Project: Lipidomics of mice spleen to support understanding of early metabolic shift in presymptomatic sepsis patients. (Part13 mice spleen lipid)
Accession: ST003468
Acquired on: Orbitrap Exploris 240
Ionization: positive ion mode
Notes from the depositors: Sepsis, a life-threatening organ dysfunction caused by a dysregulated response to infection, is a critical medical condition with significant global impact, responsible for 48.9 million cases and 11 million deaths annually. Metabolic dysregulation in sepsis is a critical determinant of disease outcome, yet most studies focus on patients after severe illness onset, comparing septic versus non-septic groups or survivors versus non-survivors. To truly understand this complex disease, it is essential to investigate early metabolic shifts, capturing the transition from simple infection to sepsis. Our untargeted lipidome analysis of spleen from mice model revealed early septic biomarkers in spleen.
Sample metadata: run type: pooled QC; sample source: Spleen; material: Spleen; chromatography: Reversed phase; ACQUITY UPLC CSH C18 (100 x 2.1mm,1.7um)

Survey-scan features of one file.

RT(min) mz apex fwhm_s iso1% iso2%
13.57 1345.240 9.9e5 14 - -
13.58 889.232 6.4e6 3 65 53
13.58 990.239 4.2e6 3 - -
13.58 1011.361 3.8e6 3 - -
13.58 1007.343 3.7e6 3 - -
13.58 993.331 2.5e6 3 - -
13.58 909.280 2.4e6 3 - -
13.59 415.036 1.4e6 5 - -
13.60 429.089 3.6e6 6 - -
13.60 445.120 2.3e6 6 - -
13.61 285.010 5.5e6 5 - -
13.61 1147.543 5.4e6 3 - -
13.61 780.591 4.9e6 5 56 -
13.61 1173.338 4.2e6 4 - -
13.61 1133.294 3.8e6 3 - -
13.61 286.587 3.3e6 3 - -
13.61 287.086 3.3e6 3 - -
13.61 286.837 3.3e6 4 - -
13.61 1370.362 3.3e6 4 123 -
13.61 225.043 3.0e6 6 - -
13.61 341.018 2.4e6 4 - -
13.61 287.336 2.4e6 3 - -
13.61 287.327 2.1e6 3 - -
13.61 269.978 1.4e6 6 - -
13.63 268.978 5.5e6 6 - -
13.63 371.101 4.0e6 3 - -
13.63 1131.305 3.9e6 3 - -
13.63 308.026 2.9e6 6 - -
13.63 1172.340 2.8e6 3 - -
13.63 287.077 2.5e6 4 - -
13.63 286.826 2.3e6 3 - -
13.63 281.051 2.1e6 6 - -
13.64 1187.352 4.5e6 5 - -
13.64 227.450 1.7e6 5 - -
13.65 1253.282 6.5e6 7 73 33
13.66 809.652 4.1e6 3 - -
13.66 981.333 3.6e6 5 - -
13.66 983.331 1.8e6 3 - -
13.66 1161.344 1.7e6 4 - -
13.67 816.648 5.8e6 5 54 13
13.67 1118.225 4.6e6 3 102 69
13.67 1178.283 3.9e6 3 61 35
13.67 817.193 3.7e6 3 72 86
13.67 790.632 3.5e6 4 56 -
13.67 980.332 3.5e6 4 - -
13.67 1297.343 3.5e6 10 104 85
13.67 1296.343 2.6e6 10 - -
13.67 998.289 2.6e6 7 89 91
13.67 1141.202 2.6e6 3 - -
13.67 1175.286 1.6e6 3 - -
13.67 1117.231 1.5e6 3 - -
13.67 693.564 1.5e6 3 - -
13.67 931.222 1.5e6 3 - -
13.67 1222.329 1.1e6 5 - -
13.67 1224.327 9.6e5 5 - -
13.67 1238.267 9.4e5 5 - -
13.67 800.653 9.3e5 2 - -
13.67 894.211 8.2e5 4 - -
13.67 1102.198 8.1e5 5 - -
13.68 1160.003 5.4e6 3 70 -
13.68 586.541 5.2e6 3 43 -
13.68 1162.280 4.9e6 3 101 108
13.68 607.470 3.5e6 3 40 -
13.68 1024.363 1.6e6 3 79 68
13.68 1156.185 1.5e6 3 90 75
13.68 1155.186 1.3e6 4 - -
13.69 663.454 3.7e6 38 - -
13.69 551.504 3.5e6 3 48 -
13.69 1284.274 3.3e6 27 - -
13.69 722.528 1.8e6 15 52 -
13.69 1084.343 1.7e6 3 85 73
13.69 1223.250 1.3e6 6 - -
13.69 1236.266 9.9e5 5 - -
13.69 1348.237 8.4e5 15 - -
13.69 851.255 4.6e5 9 - -
13.70 1268.251 2.2e6 7 85 -
13.70 708.512 2.1e6 16 - -
13.70 1207.294 1.9e6 7 - -
13.70 1429.239 1.7e6 5 97 77
13.70 1340.333 1.6e6 7 - -
13.70 646.577 1.4e6 3 38 -
13.70 651.533 1.1e6 3 - -
13.70 1117.350 9.8e5 7 76 47
13.70 629.551 9.8e5 3 - -
13.70 685.436 9.0e5 14 - -
13.70 1401.301 8.0e5 10 - -
13.70 1264.346 8.0e5 9 107 -
13.70 1225.247 7.6e5 5 - -
13.70 1326.315 7.5e5 3 - -
13.70 1104.192 6.7e5 5 - -
13.70 1403.301 6.4e5 12 66 -
13.70 1345.333 5.3e5 8 - -
13.71 1414.222 1.9e6 5 124 -
13.71 1267.261 1.1e6 3 - -
13.71 1344.239 1.1e6 15 123 -
13.71 1428.239 1.1e6 5 - -
13.71 1323.324 4.8e5 3 - -
13.72 842.664 2.0e6 6 60 21
13.72 782.606 1.5e6 5 47 -
13.72 756.591 6.2e5 5 - -
